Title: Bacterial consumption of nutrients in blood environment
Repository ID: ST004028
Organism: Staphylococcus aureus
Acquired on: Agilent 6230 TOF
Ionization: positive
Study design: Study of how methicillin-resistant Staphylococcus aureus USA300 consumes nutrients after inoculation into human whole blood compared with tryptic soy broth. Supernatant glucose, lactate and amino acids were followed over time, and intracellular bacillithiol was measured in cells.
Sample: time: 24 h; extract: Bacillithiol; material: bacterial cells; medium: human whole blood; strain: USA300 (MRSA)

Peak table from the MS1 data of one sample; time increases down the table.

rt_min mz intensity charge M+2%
12.07 599.424 1.6e4 - -
12.07 827.383 1.5e4 2 -
12.07 355.278 1.4e4 - -
12.07 557.322 1.3e4 2 -
12.07 322.194 1.3e4 - -
12.07 406.335 1.3e4 - -
12.07 838.362 1.0e4 - -
12.07 609.794 8.5e3 2 -
12.08 124.077 5.0e4 - -
12.08 598.805 4.4e4 2 -
12.08 189.062 2.6e4 - -
12.08 181.066 2.5e4 - -
12.08 447.148 1.9e4 - -
12.08 319.169 1.9e4 - -
12.08 380.562 1.2e4 - -
12.10 412.718 5.6e4 2 -
12.10 300.222 1.1e4 - -
12.10 429.318 8.1e3 - -
12.12 118.531 3.8e4 - -
12.12 82.999 3.8e4 - -
12.12 75.015 3.6e4 - -
12.12 109.525 3.3e4 - -
12.12 84.537 2.9e4 - -
12.12 74.034 2.7e4 - -
12.12 76.530 2.6e4 - -
12.12 85.035 2.5e4 - -
12.12 141.962 2.5e4 - -
12.12 89.011 1.9e4 - -
12.12 68.998 1.7e4 - -
12.12 412.193 1.6e4 3 -
12.12 118.032 1.5e4 - -
12.12 67.523 1.5e4 - -
12.12 68.022 1.4e4 - -
12.12 293.155 1.1e4 - -
12.12 221.121 1.0e4 - -
12.13 61.527 4.0e4 - -
12.13 299.050 4.0e4 - -
12.13 151.038 4.0e4 - -
12.13 241.036 3.9e4 - -
12.13 182.990 3.8e4 - -
12.13 76.030 3.8e4 - -
12.13 169.074 3.6e4 - -
12.13 134.574 3.5e4 - -
12.13 128.026 3.3e4 - -
12.13 126.067 3.3e4 - -
12.13 224.018 3.2e4 - -
12.13 132.074 3.0e4 - -
12.13 74.529 2.9e4 - -
12.13 211.089 2.8e4 - -
12.13 114.560 2.8e4 - -
12.13 233.113 2.8e4 - -
12.13 215.098 2.7e4 - -
12.13 232.110 2.7e4 - -
12.13 70.534 2.6e4 - -
12.13 192.061 2.4e4 - -
12.13 282.038 2.4e4 - -
12.13 123.569 2.0e4 - -
12.13 216.094 2.0e4 - -
12.13 126.568 1.2e4 - -
12.13 240.033 1.1e4 - -
12.13 53.017 1.0e4 - -
12.13 283.039 9.8e3 - -
12.13 62.524 9.8e3 - -
12.13 564.577 9.6e3 - -
12.13 482.280 8.5e3 - -
12.15 226.017 3.4e4 - -
12.15 112.020 3.2e4 - -
12.15 112.558 2.4e4 - -
12.15 217.102 1.9e4 - -
12.15 329.969 1.6e4 - -
12.15 186.989 1.3e4 - -
12.15 184.616 1.3e4 - -
12.15 251.188 9.5e3 - -
12.15 143.963 8.7e3 - -
12.17 301.056 1.6e4 - -
12.18 91.511 4.0e4 - -
12.18 149.582 1.2e4 - -
12.18 426.220 8.3e3 - -
12.20 126.508 2.1e4 - -
12.20 130.076 1.3e4 - -
12.20 218.075 9.2e3 - -
12.22 189.057 2.5e4 - -
12.22 130.005 2.4e4 - -
12.22 110.055 2.0e4 - -
12.22 350.328 1.2e4 - -
12.22 319.153 1.1e4 - -
12.22 276.092 1.1e4 - -
12.23 288.121 1.9e4 - -
12.23 391.080 1.8e4 - -
12.23 135.516 1.5e4 - -
12.23 355.287 1.2e4 - -
12.23 287.081 1.1e4 - -
12.23 301.118 9.0e3 - -
12.23 335.020 9.0e3 - -
12.23 198.947 8.7e3 - -
12.25 193.060 5.3e4 2 -
12.25 164.038 4.0e4 - -
12.25 167.536 2.5e4 - -
12.25 213.568 2.1e4 - -
12.25 168.585 2.0e4 - -
12.25 185.596 8.6e3 - -
12.25 374.059 8.3e3 - -
12.27 128.574 5.2e4 - -
12.27 211.083 2.3e4 - -
12.27 303.033 2.0e4 - -
12.27 213.572 1.9e4 - -
12.27 373.069 1.6e4 - -
12.27 196.556 1.3e4 - -
12.27 356.056 1.3e4 - -
12.27 136.015 1.3e4 - -
12.27 113.047 1.2e4 - -
12.27 444.987 1.1e4 - -
12.27 142.116 1.1e4 - -
12.27 172.117 1.0e4 - -
12.27 66.021 8.8e3 - -
12.27 273.162 8.1e3 - -
12.27 205.565 7.9e3 - -
12.28 298.015 4.9e4 - -
12.28 151.072 3.9e4 - -
12.28 256.992 3.4e4 - -
12.28 155.530 3.3e4 - -
12.28 176.550 2.0e4 - -
12.28 409.193 1.6e4 - -
12.28 273.114 1.4e4 - -
12.28 196.041 1.3e4 - -
12.28 285.115 1.3e4 - -
12.28 277.105 1.2e4 - -
12.28 69.984 1.2e4 - -
12.28 319.025 1.1e4 - -
12.28 344.054 9.5e3 - -
12.28 270.043 8.6e3 - -
12.28 267.183 8.4e3 - -
12.28 251.107 8.4e3 - -
12.28 429.306 8.2e3 - -
12.30 205.053 3.2e4 - -
12.30 129.026 3.0e4 - -
12.30 112.554 2.2e4 - -
12.30 147.004 2.2e4 - -
12.30 92.532 1.6e4 - -
12.30 222.075 1.5e4 - -
12.30 194.061 1.5e4 - -
12.30 208.562 1.4e4 - -
12.30 149.578 1.3e4 - -
12.30 135.069 1.2e4 - -
12.30 164.537 1.2e4 - -
12.30 361.055 1.2e4 - -
12.30 311.139 1.1e4 - -
12.30 239.973 8.9e3 - -
12.30 318.032 8.9e3 - -
12.32 221.562 4.4e4 - -
12.32 203.061 4.4e4 - -
12.32 188.058 2.2e4 - -
12.32 179.541 2.2e4 - -
12.32 200.052 1.8e4 - -
12.32 177.049 1.5e4 - -
12.32 296.978 1.4e4 - -
12.32 276.096 1.1e4 - -
12.32 375.088 1.1e4 - -
12.32 327.116 1.0e4 - -
12.32 265.035 8.7e3 - -
12.32 286.020 8.3e3 - -
12.33 265.182 4.4e4 - -
12.33 155.010 1.7e4 - -
12.33 281.002 1.2e4 - -
12.33 265.031 9.1e3 - -
12.33 93.505 8.7e3 - -
12.33 377.055 8.6e3 - -
12.35 116.054 3.5e4 - -
12.35 171.587 2.9e4 - -
12.35 150.070 2.8e4 - -
12.35 214.922 2.8e4 - -
12.35 147.564 2.5e4 - -
12.35 114.059 1.8e4 - -
12.35 114.015 1.5e4 - -
12.35 249.099 1.5e4 - -
12.35 196.039 1.5e4 - -
12.35 286.542 1.4e4 - -
12.35 249.015 1.3e4 - -
12.35 130.073 1.3e4 - -
12.35 266.031 1.2e4 - -
12.35 355.018 1.1e4 - -
12.35 194.990 1.0e4 - -
12.35 460.968 9.9e3 - -
12.35 228.506 9.9e3 - -
12.35 255.954 9.7e3 - -
12.35 266.176 9.6e3 - -
12.35 190.991 9.3e3 - -
12.37 134.059 3.4e4 - -
12.37 100.536 3.1e4 - -
12.37 389.048 2.6e4 - -
12.37 193.557 1.8e4 - -
12.37 113.983 1.5e4 - -
12.37 257.523 1.5e4 - -
12.37 237.012 1.5e4 - -
12.37 278.035 1.5e4 - -
12.37 360.034 1.2e4 - -
12.37 191.549 1.1e4 - -
12.37 158.075 1.1e4 - -
12.37 219.060 1.0e4 - -
12.37 305.142 1.0e4 - -
12.37 339.038 9.4e3 - -
12.37 93.508 9.3e3 - -
12.37 150.519 9.1e3 - -
12.37 337.970 8.7e3 - -
12.37 343.018 8.2e3 - -
12.38 163.520 4.0e4 - -
12.38 317.132 3.5e4 1 -
12.38 204.547 3.3e4 - -
12.38 175.525 3.0e4 - -
12.38 134.497 2.8e4 - -
12.38 137.069 2.4e4 - -
12.38 188.055 2.4e4 - -
12.38 271.103 1.7e4 - -
12.38 71.511 1.7e4 - -
12.38 151.572 1.2e4 - -
12.38 143.508 1.2e4 - -
12.38 255.951 1.0e4 - -
12.38 255.096 9.9e3 - -
12.40 217.046 3.9e4 - -
12.40 115.044 3.9e4 - -
12.40 149.075 3.6e4 - -
12.40 263.090 3.1e4 - -
12.40 300.116 2.7e4 - -
12.40 272.087 2.1e4 - -
12.40 372.035 2.1e4 - -
12.40 159.019 2.0e4 - -
12.40 200.048 1.7e4 - -
12.40 184.992 1.5e4 - -
12.40 302.132 1.3e4 - -
12.40 266.084 1.2e4 - -
12.40 142.069 1.1e4 - -
12.40 172.533 1.0e4 - -
12.40 265.100 9.8e3 - -
12.40 128.952 8.8e3 - -
12.40 269.527 8.7e3 - -
12.42 184.989 1.7e4 - -
12.42 177.092 1.6e4 - -
12.42 165.036 1.0e4 - -
12.42 344.050 9.6e3 - -
12.42 198.945 8.9e3 - -
12.42 374.055 8.3e3 - -
12.42 270.108 8.2e3 - -
12.42 365.179 8.2e3 - -
12.42 301.114 7.8e3 - -
12.43 112.019 1.8e4 - -
12.43 256.100 8.1e3 - -
12.45 169.070 3.4e4 - -
12.45 317.038 3.2e4 - -
12.45 316.030 2.8e4 - -
12.45 170.063 2.6e4 - -
12.45 224.016 1.3e4 - -
12.45 219.114 1.0e4 - -
12.45 69.001 9.6e3 - -
12.47 192.064 2.2e4 - -
12.47 229.097 2.1e4 - -
12.47 105.998 1.6e4 - -
12.48 118.536 1.6e4 - -
12.50 159.016 1.9e4 - -
12.50 92.993 1.1e4 - -
12.50 339.043 8.3e3 - -
12.52 129.025 2.4e4 - -
12.52 200.038 1.6e4 - -
12.52 296.982 1.4e4 - -
12.52 143.507 9.0e3 - -
12.53 171.036 1.3e4 - -
12.53 211.038 1.3e4 - -
12.53 328.973 8.6e3 - -
12.53 191.547 8.2e3 - -
12.55 241.040 1.8e4 - -
12.55 163.578 1.2e4 - -
12.55 277.101 1.2e4 - -
12.55 249.009 1.2e4 - -
12.55 295.050 9.9e3 - -
12.57 198.126 1.7e4 - -
12.57 237.009 1.4e4 - -
12.57 235.012 8.8e3 - -
12.58 246.072 2.6e4 - -
12.58 56.976 2.1e4 - -
12.58 229.053 1.5e4 - -
12.58 130.078 1.3e4 - -
12.58 241.206 1.3e4 - -
12.58 185.552 1.2e4 - -
12.58 276.092 1.1e4 - -
12.58 150.572 7.8e3 - -
12.60 233.105 1.5e4 - -
12.60 252.019 1.5e4 - -
12.62 159.012 1.5e4 - -
12.62 329.973 9.8e3 - -
12.63 307.034 9.8e3 - -
12.63 295.211 9.4e3 - -
12.65 333.032 2.0e4 - -
12.65 162.143 1.2e4 - -
12.65 322.186 1.2e4 - -
12.67 152.950 9.0e3 - -
12.67 266.025 8.9e3 - -
12.67 226.976 8.3e3 - -
12.68 223.638 5.4e4 - -
12.68 217.109 1.5e4 - -
12.68 446.264 1.3e4 - -
12.68 113.047 1.0e4 - -
12.68 135.103 1.0e4 - -
12.70 157.170 1.9e4 - -
12.70 270.106 8.6e3 - -
12.72 113.106 2.7e4 - -
12.72 95.052 2.0e4 - -
12.72 233.972 1.2e4 - -
12.72 235.974 1.1e4 - -
12.73 89.104 2.6e4 - -
12.75 310.046 1.2e4 - -
12.75 223.200 9.9e3 - -
12.78 460.285 1.1e4 - -
12.78 230.646 1.1e4 - -
12.78 354.053 8.6e3 - -
12.80 205.158 2.0e4 - -
12.80 208.182 1.2e4 - -
12.80 313.020 9.5e3 - -
12.82 266.167 1.9e4 - -
12.82 133.583 1.3e4 - -
12.82 206.166 1.2e4 - -
12.83 124.077 4.7e4 - -
12.83 144.111 2.1e4 - -
12.83 247.185 1.5e4 - -
12.85 141.035 2.0e4 - -
12.85 58.066 1.9e4 - -
12.85 303.037 9.3e3 - -
12.87 276.998 1.9e4 - -
12.87 235.011 1.4e4 - -
12.87 322.191 1.3e4 - -
12.87 318.022 9.8e3 - -
12.87 343.065 8.8e3 - -
12.88 352.052 5.1e4 1 -
12.88 369.067 3.8e4 - -
12.88 335.036 3.2e4 - -
12.88 104.113 2.6e4 - -
12.88 237.089 1.9e4 - -
12.88 367.069 1.9e4 - -
12.88 295.042 1.4e4 - -
12.88 313.013 1.2e4 - -
12.88 340.048 1.0e4 - -
12.88 224.109 9.0e3 - -
12.88 172.082 8.1e3 - -
12.88 422.985 7.8e3 - -
12.90 210.092 2.7e4 - -
12.90 193.078 2.2e4 - -
12.90 274.998 1.9e4 - -
12.90 293.043 1.4e4 - -
12.90 94.589 1.3e4 - -
12.90 283.033 1.2e4 - -
12.90 163.520 1.0e4 - -
12.90 298.019 9.3e3 - -
12.90 371.077 7.8e3 - -
12.92 231.111 5.0e4 - -
12.92 211.089 3.1e4 - -
12.92 126.101 2.6e4 - -
12.92 350.055 2.5e4 - -
12.92 129.026 2.1e4 - -
12.92 248.093 1.9e4 - -
12.92 271.101 1.6e4 - -
12.92 310.043 1.3e4 - -
12.92 295.211 1.2e4 - -
12.92 389.031 1.0e4 - -
12.92 648.375 8.3e3 2 -
12.92 372.022 8.1e3 - -
12.93 149.065 4.8e4 - -
12.93 197.076 4.3e4 - -
12.93 228.102 3.9e4 - -
12.93 116.527 2.6e4 - -
12.93 137.061 2.4e4 - -
12.93 215.105 2.2e4 - -
12.93 79.029 2.0e4 - -
12.93 205.057 2.0e4 - -
12.93 177.082 1.7e4 - -
12.93 170.065 1.6e4 - -
12.93 233.090 1.6e4 - -
12.93 285.034 1.4e4 - -
12.93 189.060 1.3e4 - -
12.93 222.104 1.2e4 - -
12.93 171.072 1.2e4 - -
12.93 257.131 1.2e4 - -
12.93 287.087 1.1e4 - -
12.93 181.984 1.1e4 - -
12.93 179.541 1.1e4 - -
12.93 140.954 9.9e3 - -
12.93 239.184 9.7e3 - -
12.93 104.054 9.6e3 - -
12.93 276.067 9.5e3 - -
12.93 303.033 9.1e3 - -
12.93 326.994 8.8e3 - -
12.93 158.075 8.8e3 - -
12.93 218.064 8.7e3 - -
12.93 338.043 7.8e3 - -
12.95 328.966 3.3e4 - -
12.95 387.007 2.8e4 - -
12.95 134.060 2.5e4 - -
12.95 369.992 2.1e4 - -
12.95 302.968 1.6e4 - -
12.95 147.015 1.5e4 - -
12.95 200.035 1.4e4 - -
12.95 326.051 1.0e4 - -
12.95 288.111 9.8e3 - -
